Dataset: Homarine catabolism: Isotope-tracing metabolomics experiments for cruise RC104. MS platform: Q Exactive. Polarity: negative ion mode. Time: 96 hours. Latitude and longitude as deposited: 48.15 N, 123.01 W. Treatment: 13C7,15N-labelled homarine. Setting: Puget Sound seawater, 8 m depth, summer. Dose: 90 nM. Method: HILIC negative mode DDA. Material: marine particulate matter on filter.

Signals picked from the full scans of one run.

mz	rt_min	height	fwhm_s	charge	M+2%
307.6771	8.80	4.3e4	46	-	-
100.0390	8.80	3.7e4	29	-	-
111.0187	8.80	3.2e4	34	-	-
354.8770	8.80	2.5e4	20	-	-
157.0859	8.80	2.3e4	28	-	-
142.0862	8.80	1.8e4	17	-	-
65.0132	8.81	7.5e4	9	-	-
134.0348	8.81	5.8e4	14	-	-
171.0666	8.81	4.2e4	41	-	-
97.0394	8.81	4.0e4	49	-	-
186.0776	8.81	3.7e4	23	-	-
94.9124	8.81	3.6e4	22	-	-
151.0380	8.81	3.0e4	12	-	-
124.0003	8.81	2.2e4	23	-	-
149.0459	8.81	2.0e4	18	-	-
101.0343	8.81	1.7e4	57	-	-
94.9851	8.81	1.7e4	13	-	-
123.6303	8.81	1.3e4	20	-	-
212.0940	8.84	1.0e5	49	-	-
133.0144	8.84	2.7e4	20	-	-
377.6022	8.85	4.0e4	26	-	-
302.0253	8.85	2.5e4	27	-	-
242.1031	8.85	1.6e4	12	-	-
92.0240	8.87	9.6e4	15	-	-
121.0507	8.87	5.8e4	10	-	-
68.0128	8.87	4.9e4	13	-	-
163.0615	8.87	4.6e4	17	-	-
159.0665	8.87	3.2e4	16	-	-
108.0554	8.87	2.9e4	23	-	-
134.0712	8.87	2.6e4	13	-	-
78.9573	8.87	2.5e4	6	-	-
105.0445	8.89	7.6e4	15	-	-
120.0554	8.89	7.5e4	10	-	-
82.0284	8.89	6.9e4	26	-	-
136.0504	8.89	6.7e4	10	-	-
131.0351	8.89	5.6e4	13	-	-
211.9113	8.89	5.3e4	12	-	-
157.0509	8.89	5.0e4	19	-	-
111.0551	8.89	4.6e4	5	-	-
124.0504	8.89	4.6e4	11	-	-
122.0347	8.89	4.4e4	6	-	-
174.9768	8.89	4.4e4	41	-	-
147.0665	8.89	4.2e4	21	-	-
65.9972	8.89	3.7e4	19	-	-
108.0190	8.89	3.6e4	7	-	-
61.0255	8.89	2.8e4	28	-	-
74.0234	8.89	2.4e4	26	-	-
144.0555	8.89	2.4e4	12	-	-
123.6536	8.91	1.5e4	39	-	-
256.9098	8.93	6.0e4	18	-	-
212.0255	8.93	1.9e4	60	-	-
389.6683	8.96	4.4e4	18	-	-
311.0110	8.96	2.7e4	18	-	-
185.0212	8.96	2.0e4	52	-	-
236.0782	8.96	1.7e4	11	-	-
332.9928	8.98	3.2e4	12	-	-
171.8467	8.98	2.9e4	17	-	-
155.0129	8.98	2.9e4	14	-	-
160.9532	8.98	2.3e4	40	-	-
123.6306	8.98	1.4e4	9	-	-
139.0154	8.99	6.7e4	15	-	-
375.6044	8.99	5.2e4	41	-	-
308.6757	8.99	5.1e4	43	-	-
256.0936	8.99	1.8e4	19	-	-
432.9579	8.99	1.8e4	11	-	-
176.9830	9.02	7.1e4	27	-	-
232.9497	9.02	5.3e4	24	-	-
91.0387	9.02	2.3e4	24	-	-
157.0108	9.02	1.4e4	12	-	-
212.2362	9.03	3.5e4	71	-	-
133.0314	9.03	2.6e4	57	-	-
80.9287	9.03	2.4e4	18	-	-
146.0964	9.03	1.7e4	11	-	-
94.9917	9.03	1.6e4	7	-	-
78.9303	9.03	1.6e4	9	-	-
332.8591	9.03	1.4e4	16	-	-
121.0031	9.03	1.3e4	14	-	-
211.2786	9.05	5.3e4	34	-	-
212.1304	9.05	3.3e4	28	-	-
80.7278	9.05	2.0e4	27	-	-
306.6777	9.07	1.1e5	55	-	-
300.6844	9.07	4.2e4	45	-	-
212.0171	9.07	3.1e4	28	-	-
154.9884	9.07	2.5e4	11	-	-
152.0221	9.07	2.4e4	27	-	-
139.9744	9.07	1.9e4	23	-	-
136.9083	9.07	1.6e4	18	-	-
188.0919	9.07	1.5e4	14	-	-
252.8837	9.09	8.4e4	75	-	-
230.9517	9.09	5.2e4	27	-	-
165.0183	9.09	3.5e4	42	-	-
163.8954	9.09	2.0e4	42	-	-
145.0508	9.12	7.2e4	8	-	-
116.9583	9.12	2.0e4	31	-	-
118.9101	9.12	2.0e4	18	-	-
121.0394	9.12	1.4e4	13	-	-
61.0018	9.14	2.2e4	25	-	-
61.9916	9.14	1.8e4	10	-	-
298.6838	9.16	5.2e4	32	-	-
292.6902	9.16	4.7e4	23	-	-
212.1322	9.16	2.9e4	31	-	-
80.9287	9.16	2.2e4	14	-	-
134.9594	9.16	2.1e4	42	-	-
258.8952	9.16	1.5e4	17	-	-
262.7383	9.16	1.4e4	12	-	-
76.9900	9.18	8.7e4	38	-	-
132.9831	9.18	4.5e4	33	-	-
412.1469	9.18	2.9e4	28	-	-
148.9607	9.19	2.5e4	44	-	-
459.8650	9.19	1.3e4	12	-	-
120.9080	9.19	1.3e4	19	-	-
80.9201	9.22	6.6e4	36	-	-
148.1120	9.22	5.3e4	17	-	-
167.8505	9.22	5.1e4	52	-	-
78.9220	9.22	4.5e4	40	-	-
138.9062	9.22	1.9e4	13	-	-
93.0164	9.22	1.7e4	37	-	-
178.8432	9.23	6.1e4	11	-	-
194.9811	9.23	6.0e4	40	-	-
156.9420	9.23	2.3e4	19	-	-
94.9851	9.23	1.7e4	10	-	-
93.0445	9.23	1.6e4	14	-	-
216.9630	9.23	1.6e4	10	-	-
160.9532	9.23	1.5e4	26	-	-
90.9322	9.25	2.1e4	45	-	-
455.8681	9.25	1.5e4	11	-	-
145.0508	9.28	7.3e4	6	-	-
131.0350	9.28	4.9e4	17	-	-
286.1882	9.28	2.7e4	30	-	-
212.1230	9.28	1.8e4	61	-	-
108.0554	9.28	1.7e4	8	-	-
94.9916	9.28	1.5e4	33	-	-
212.8742	9.30	5.3e4	52	-	-
212.0176	9.30	3.3e4	26	-	-
80.8771	9.30	2.4e4	16	-	-
210.9589	9.30	2.1e4	31	-	-
78.8806	9.30	1.7e4	8	-	-
153.0658	9.30	1.7e4	16	-	-
158.9552	9.30	1.7e4	27	-	-
121.0282	9.32	3.8e4	37	-	-
248.7405	9.32	3.1e4	11	-	-
239.7598	9.32	2.2e4	12	-	-
287.7051	9.32	1.7e4	8	-	-
61.0033	9.32	1.7e4	59	-	-
80.9289	9.32	1.5e4	32	-	-
250.7384	9.34	6.7e4	11	-	-
75.9933	9.34	6.4e4	76	-	-
123.9008	9.34	4.9e4	19	-	-
241.7574	9.34	4.3e4	7	-	-
199.1695	9.34	2.4e4	50	-	-
243.7546	9.34	2.2e4	10	-	-
248.9728	9.34	1.7e4	8	-	-
102.9873	9.34	1.4e4	16	-	-
252.7360	9.36	4.0e4	11	-	-
145.0507	9.36	3.7e4	10	-	-
138.0185	9.36	2.0e4	29	-	-
125.8979	9.36	1.8e4	8	-	-
131.0347	9.36	1.8e4	11	-	-
100.9448	9.36	1.6e4	11	-	-
61.0088	9.36	1.6e4	23	-	-
118.0034	9.36	1.4e4	16	-	-
259.7311	9.38	8.2e4	16	-	-
61.0361	9.38	5.2e4	29	-	-
296.6886	9.38	5.0e4	14	-	-
180.8117	9.38	3.8e4	19	-	-
192.9750	9.38	3.2e4	25	-	-
96.0077	9.38	1.9e4	16	-	-
125.8989	9.38	1.7e4	20	-	-
432.9579	9.38	1.3e4	16	-	-
257.7332	9.39	9.2e4	16	-	-
76.9900	9.39	8.4e4	38	-	-
255.7353	9.39	4.2e4	17	-	-
151.0600	9.39	4.2e4	14	-	-
261.7288	9.39	3.1e4	16	-	-
78.9574	9.39	2.7e4	9	-	-
165.8934	9.39	2.2e4	34	-	-
258.7326	9.42	4.3e4	12	-	-
180.8124	9.42	3.4e4	11	-	-
204.7908	9.43	6.3e4	16	-	-
260.7301	9.43	4.2e4	14	-	-
213.7832	9.46	6.7e4	21	-	-
91.0207	9.46	5.3e4	98	-	-
211.7856	9.46	5.0e4	21	-	-
208.7857	9.46	3.3e4	17	-	-
92.0241	9.48	8.6e4	6	-	-
131.0351	9.48	8.4e4	6	-	-
130.0398	9.48	8.4e4	9	-	-
176.8164	9.48	8.3e4	20	-	-
120.0555	9.48	7.9e4	10	-	-
105.0445	9.48	7.7e4	6	-	-
133.0508	9.48	6.8e4	10	-	-
134.0348	9.48	6.2e4	6	-	-
136.0505	9.48	6.1e4	6	-	-
171.0665	9.48	6.0e4	10	-	-
110.0347	9.48	5.4e4	17	-	-
118.0398	9.48	5.2e4	16	-	-
157.0507	9.48	5.1e4	13	-	-
150.0662	9.48	5.1e4	6	-	-
206.7884	9.48	4.9e4	21	-	-
107.0238	9.48	4.5e4	9	-	-
262.7280	9.48	3.0e4	16	-	-
125.0344	9.48	2.7e4	9	-	-
108.0190	9.48	2.6e4	8	-	-
74.0234	9.48	2.5e4	36	-	-
232.9849	9.48	2.3e4	17	-	-
134.0711	9.48	2.2e4	11	-	-
258.1820	9.48	2.0e4	49	-	-
254.7360	9.48	1.9e4	8	-	-
117.0185	9.48	1.8e4	5	-	-
217.7784	9.48	1.7e4	16	-	-
84.9498	9.48	1.6e4	30	-	-
302.0064	9.50	6.6e4	40	-	-
300.0085	9.50	6.6e4	27	-	-
158.8440	9.50	5.5e4	28	-	-
215.7806	9.50	5.3e4	16	-	-
214.7824	9.50	3.9e4	15	-	-
227.0919	9.50	2.5e4	20	-	-
212.0184	9.50	1.9e4	8	-	-
157.0108	9.50	1.3e4	22	-	-
61.1150	9.53	1.1e5	14	-	-
153.9981	9.53	9.9e4	51	-	-
218.8953	9.53	8.7e4	27	-	-
216.7800	9.53	3.6e4	12	-	-
298.6865	9.53	3.6e4	6	-	-
231.9336	9.53	2.8e4	24	-	-
252.7392	9.53	1.7e4	17	-	-
212.7851	9.53	1.4e4	22	-	-
258.9077	9.54	4.5e4	25	-	-
203.9021	9.54	3.8e4	25	-	-
235.9297	9.54	3.7e4	12	-	-
228.0694	9.54	2.2e4	42	-	-
157.0859	9.54	1.7e4	19	-	-
182.8096	9.54	1.6e4	13	-	-
328.1682	9.54	1.4e4	7	-	-
254.8817	9.56	8.7e4	75	-	-
136.8619	9.56	5.1e4	10	-	-
360.8709	9.56	2.0e4	70	-	-
176.9038	9.56	2.0e4	14	-	-
311.0110	9.56	1.9e4	23	-	-
141.9134	9.56	1.3e4	7	-	-
138.8743	9.58	5.7e4	16	-	-
162.8399	9.58	5.6e4	16	-	-
233.9316	9.58	5.5e4	18	-	-
216.8974	9.58	4.5e4	23	-	-
220.8934	9.58	4.1e4	21	-	-
116.8921	9.58	3.1e4	15	-	-
61.0026	9.58	2.6e4	65	-	-
302.0245	9.58	2.1e4	20	-	-
161.0444	9.58	2.0e4	26	-	-
61.0046	9.58	1.8e4	29	-	-
332.8590	9.58	1.7e4	23	-	-
282.0840	9.60	4.5e4	17	-	-
208.7888	9.60	2.3e4	8	-	-
354.8771	9.60	2.0e4	38	-	-
206.7912	9.60	1.7e4	15	-	-
330.8610	9.60	1.7e4	11	-	-
143.9114	9.60	1.3e4	9	-	-
214.0800	9.62	9.3e4	23	-	-
205.9001	9.62	7.7e4	20	-	-
207.8981	9.62	4.0e4	24	-	-
121.0282	9.62	3.6e4	15	-	-
211.2789	9.62	2.9e4	17	-	-
115.0388	9.62	2.6e4	36	-	-
156.8724	9.62	1.5e4	12	-	-
134.0460	9.62	1.4e4	13	-	-
343.8796	9.62	1.4e4	17	-	-
201.8576	9.64	3.7e4	16	-	-
61.0042	9.64	1.5e4	21	-	-
256.0936	9.66	2.7e4	22	-	-
76.9576	9.66	2.3e4	40	-	-
174.8278	9.66	2.2e4	11	-	-
170.9959	9.66	2.2e4	36	-	-
121.0394	9.66	1.9e4	11	-	-
153.8675	9.66	1.5e4	25	-	-
376.8657	9.66	1.4e4	10	-	-
174.9059	9.66	1.4e4	16	-	-
258.9643	9.66	1.4e4	10	-	-
184.9263	9.68	9.7e4	20	-	-
212.9598	9.68	5.1e4	40	-	-
199.8598	9.68	3.0e4	9	-	-
118.8893	9.68	2.0e4	34	-	-
158.8457	9.68	1.6e4	10	-	-
256.0590	9.71	6.0e4	30	-	-
136.8905	9.71	5.0e4	52	-	-
244.0821	9.71	4.6e4	21	-	-
220.7859	9.71	2.6e4	21	-	-
113.0344	9.71	2.2e4	6	-	-
256.9663	9.71	2.1e4	11	-	-
203.8549	9.71	1.9e4	11	-	-
121.0507	9.72	6.9e4	23	-	-
92.0241	9.72	6.6e4	8	-	-
148.0505	9.72	6.3e4	10	-	-
131.0350	9.72	4.2e4	7	-	-
133.0508	9.72	4.2e4	4	-	-
163.0615	9.72	4.0e4	11	-	-
171.0666	9.72	3.6e4	18	-	-
183.9299	9.72	3.3e4	18	-	-
178.0429	9.72	3.3e4	30	-	-
147.0665	9.72	3.2e4	12	-	-
90.0084	9.72	3.2e4	7	-	-
162.0662	9.72	3.1e4	8	-	-
186.0776	9.72	3.1e4	18	-	-
177.0772	9.72	2.8e4	15	-	-
294.8714	9.72	2.6e4	15	-	-
93.0081	9.72	2.5e4	21	-	-
149.0454	9.72	2.1e4	18	-	-
146.0712	9.72	1.9e4	11	-	-
160.0506	9.72	1.5e4	10	-	-
96.0078	9.72	1.4e4	27	-	-
161.0821	9.72	1.4e4	6	-	-
216.0884	9.72	1.3e4	12	-	-
61.0160	9.74	9.1e4	7	-	-
96.9207	9.74	4.3e4	11	-	-
61.0362	9.74	3.7e4	38	-	-
61.9980	9.74	3.0e4	28	-	-
368.9569	9.74	1.8e4	16	-	-
186.9238	9.74	1.4e4	17	-	-
177.8364	9.74	1.3e4	13	-	-
172.8406	9.75	1.0e5	23	1	-
114.8942	9.75	4.5e4	20	-	-
138.8590	9.75	1.9e4	44	-	-
132.8989	9.75	1.8e4	23	-	-
187.0967	9.75	1.8e4	13	-	-
171.8309	9.77	4.5e4	28	-	-
116.8922	9.77	3.8e4	14	-	-
218.7883	9.77	3.6e4	13	-	-
118.9504	9.77	2.4e4	31	-	-
258.8950	9.77	2.2e4	9	-	-
61.0255	9.77	2.2e4	34	-	-
178.8330	9.77	2.0e4	20	-	-
215.9930	9.77	1.8e4	16	-	-
61.1150	9.80	9.9e4	9	-	-
206.7888	9.80	7.1e4	7	-	-
96.9760	9.80	5.2e4	5	-	-
140.8713	9.80	4.2e4	27	-	-
312.9080	9.80	3.9e4	21	1	-
201.8014	9.80	3.1e4	6	-	-
166.8332	9.80	3.0e4	17	-	-
286.9117	9.80	2.6e4	45	-	-
232.9241	9.80	2.3e4	15	-	-
214.9569	9.80	2.2e4	43	-	-
292.8738	9.80	2.0e4	19	-	-
161.8413	9.80	1.9e4	20	-	-
216.7905	9.80	1.6e4	12	-	-
129.0545	9.80	1.5e4	58	-	-
176.8357	9.82	8.3e4	24	-	-
330.9186	9.82	3.9e4	33	-	-
239.9664	9.82	1.4e4	13	-	-
214.9446	9.84	1.0e5	35	-	-
168.8353	9.84	4.8e4	47	-	-
210.9310	9.84	4.7e4	45	-	-
258.9208	9.84	3.2e4	18	-	-
166.8339	9.84	2.6e4	36	-	-
173.8281	9.84	2.4e4	41	-	-
228.0693	9.84	2.0e4	9	-	-
172.9569	9.84	1.9e4	22	-	-
87.0074	9.86	7.9e4	70	-	-
96.9207	9.86	6.7e4	9	-	-
92.0241	9.86	6.4e4	11	-	-
131.0348	9.86	3.5e4	9	-	-
65.9972	9.86	2.2e4	18	-	-
209.9334	9.86	1.7e4	5	-	-
251.9221	9.86	1.6e4	8	-	-
144.0556	9.86	1.6e4	7	-	-
424.8964	9.86	1.5e4	9	-	-
157.0051	9.88	1.0e5	58	-	-
136.8620	9.88	8.4e4	47	-	-
166.8355	9.88	2.2e4	20	-	-
258.0561	9.88	2.0e4	36	-	-
96.9530	9.88	1.9e4	9	-	-
460.8645	9.88	1.8e4	20	-	-
205.0822	9.88	1.6e4	8	-	-
210.9412	9.90	6.4e4	27	-	-
180.0657	9.90	6.2e4	24	-	-
98.9726	9.90	4.9e4	26	-	-
314.9051	9.90	1.7e4	29	-	-
105.9881	9.90	1.4e4	22	-	-
138.8744	9.92	8.9e4	24	-	-
156.0003	9.92	7.1e4	53	-	-
152.0012	9.92	4.0e4	81	-	-
246.9182	9.92	3.6e4	30	-	-
116.8922	9.92	3.2e4	8	-	-
171.8296	9.92	2.7e4	28	-	-
141.0657	9.92	2.6e4	18	-	-
140.0011	9.92	2.0e4	21	-	-
211.9117	9.92	1.9e4	42	-	-
458.8673	9.92	1.7e4	26	-	-
290.0727	9.92	1.5e4	6	-	-
332.9156	9.93	2.3e4	16	-	-
137.0345	9.93	2.2e4	7	-	-
106.9795	9.93	2.0e4	9	-	-
122.0235	9.93	1.5e4	6	-	-
96.9532	9.95	2.4e4	6	-	-
132.0654	9.95	1.7e4	30	-	-
252.9186	9.98	2.7e4	30	-	-
168.0326	9.98	2.5e4	54	-	-
96.9621	9.98	2.4e4	8	-	-
342.8381	9.98	1.6e4	16	-	-
96.9208	10.00	7.2e4	11	-	-
71.0125	10.00	1.9e4	48	-	-
